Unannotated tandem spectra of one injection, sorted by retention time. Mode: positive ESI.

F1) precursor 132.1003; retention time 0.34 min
strong (>30%): 86.094 132.100
weak (<5%): 87.097 90.053 87.024

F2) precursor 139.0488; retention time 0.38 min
strong (>30%): 139.048
medium (5-30%): 121.036
weak (<5%): 95.057 122.040 121.063 98.971 116.028 81.043 98.060 107.008

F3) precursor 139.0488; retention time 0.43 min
strong (>30%): 139.048
medium (5-30%): 121.038 121.062
weak (<5%): 98.974 137.049 79.055 120.991 95.058

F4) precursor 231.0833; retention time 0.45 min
strong (>30%): 231.085
medium (5-30%): 86.092 204.009 98.973 186.124 130.047 121.110 154.087 198.082 205.005

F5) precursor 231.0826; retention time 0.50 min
strong (>30%): 231.084
medium (5-30%): 132.100 86.094 215.098 98.974 208.978 158.012 118.081 113.064 131.028

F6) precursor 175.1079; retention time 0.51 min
strong (>30%): 175.109 84.041 159.074 130.051 129.101
medium (5-30%): 118.083 160.079 130.084 132.956 150.965

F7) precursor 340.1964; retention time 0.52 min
strong (>30%): 132.101
medium (5-30%): 86.094 133.102 159.025 164.094 223.163
weak (<5%): 205.124 338.228 162.008 127.037

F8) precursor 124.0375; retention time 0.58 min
strong (>30%): 124.038
medium (5-30%): 95.047

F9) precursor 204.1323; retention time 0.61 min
strong (>30%): 204.132 86.094
medium (5-30%): 158.129 138.053 176.981 180.979 126.053 98.971 133.064 182.991

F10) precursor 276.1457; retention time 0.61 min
strong (>30%): 276.143 173.989
medium (5-30%): 230.135 258.132 132.102 186.073 248.148 159.028 159.076 231.020

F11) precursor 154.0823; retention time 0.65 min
strong (>30%): 132.960 136.012 150.967 136.041 136.112 148.971

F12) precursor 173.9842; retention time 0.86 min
strong (>30%): 173.986 132.958 155.974 150.970
medium (5-30%): 111.981 150.125 157.095 165.111 112.934 109.097

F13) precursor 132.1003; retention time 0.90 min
strong (>30%): 132.102 86.093
medium (5-30%): 84.954 87.098 115.040 114.944 90.947
weak (<5%): 85.078

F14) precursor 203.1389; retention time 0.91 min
strong (>30%): 86.094 203.141
medium (5-30%): 173.987 155.972 138.053 134.994 144.064 190.058 111.984 158.077

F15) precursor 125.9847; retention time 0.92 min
strong (>30%): 84.957
medium (5-30%): 123.022 116.984 102.969 125.986

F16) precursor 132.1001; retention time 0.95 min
strong (>30%): 132.100 86.094
medium (5-30%): 84.958 90.044 104.004 114.948 103.050 113.963 87.089 102.967

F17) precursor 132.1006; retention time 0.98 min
strong (>30%): 132.100 86.094
medium (5-30%): 103.061 117.997 96.988 113.960

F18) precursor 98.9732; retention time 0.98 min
strong (>30%): 98.973
medium (5-30%): 98.060 97.967

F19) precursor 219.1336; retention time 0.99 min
strong (>30%): 219.131 132.101
medium (5-30%): 173.126 86.092 98.979 210.118 150.059 174.134 177.008 201.118

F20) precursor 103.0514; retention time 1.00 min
strong (>30%): 103.053
medium (5-30%): 84.956
weak (<5%): 95.045

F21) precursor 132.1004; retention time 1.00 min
strong (>30%): 132.101 86.094 103.051
medium (5-30%): 126.130 104.053 85.958 84.957 114.087 115.045

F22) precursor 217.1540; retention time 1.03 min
strong (>30%): 217.156
medium (5-30%): 132.097 132.956 173.983 191.994 150.967 193.029 143.993 116.070 192.983

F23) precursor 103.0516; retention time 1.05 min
strong (>30%): 103.051
medium (5-30%): 77.037

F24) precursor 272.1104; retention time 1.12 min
strong (>30%): 272.112
medium (5-30%): 173.093 116.071 255.130 159.027 161.102 84.075
weak (<5%): 208.117 254.149 187.080

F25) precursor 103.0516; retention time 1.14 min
strong (>30%): 103.051
medium (5-30%): 84.953 85.028

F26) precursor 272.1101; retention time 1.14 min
strong (>30%): 272.110
medium (5-30%): 116.067 127.084 115.086 256.136 149.056 173.096 255.146 159.026
weak (<5%): 194.108

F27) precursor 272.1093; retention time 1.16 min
strong (>30%): 272.111
medium (5-30%): 173.089 127.086 255.127 126.986 270.172 158.083 205.990 107.048 116.066

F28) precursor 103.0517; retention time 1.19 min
strong (>30%): 103.052
medium (5-30%): 77.036
weak (<5%): 84.958

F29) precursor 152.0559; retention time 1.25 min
strong (>30%): 152.057
medium (5-30%): 90.948 136.012
weak (<5%): 132.952 133.979 146.026 135.012 109.985 148.976

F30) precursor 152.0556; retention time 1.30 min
strong (>30%): 152.054
medium (5-30%): 135.031 92.999
weak (<5%): 106.047 110.031 134.057 140.038 109.987 106.989 124.989

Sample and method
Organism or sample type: Mus musculus
Instrument: maXis
Preparation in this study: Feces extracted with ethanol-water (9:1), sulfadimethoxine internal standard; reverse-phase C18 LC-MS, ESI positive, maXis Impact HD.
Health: NASH, HCC, no IgA
Extract: ethanol-water (9:1)
Treatment: high-fat diet
Method: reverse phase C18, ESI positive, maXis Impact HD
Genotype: Iga knockout
Strain: C57Bl/6
Material: feces
Time: 11 months
Antibiotics: none
Study: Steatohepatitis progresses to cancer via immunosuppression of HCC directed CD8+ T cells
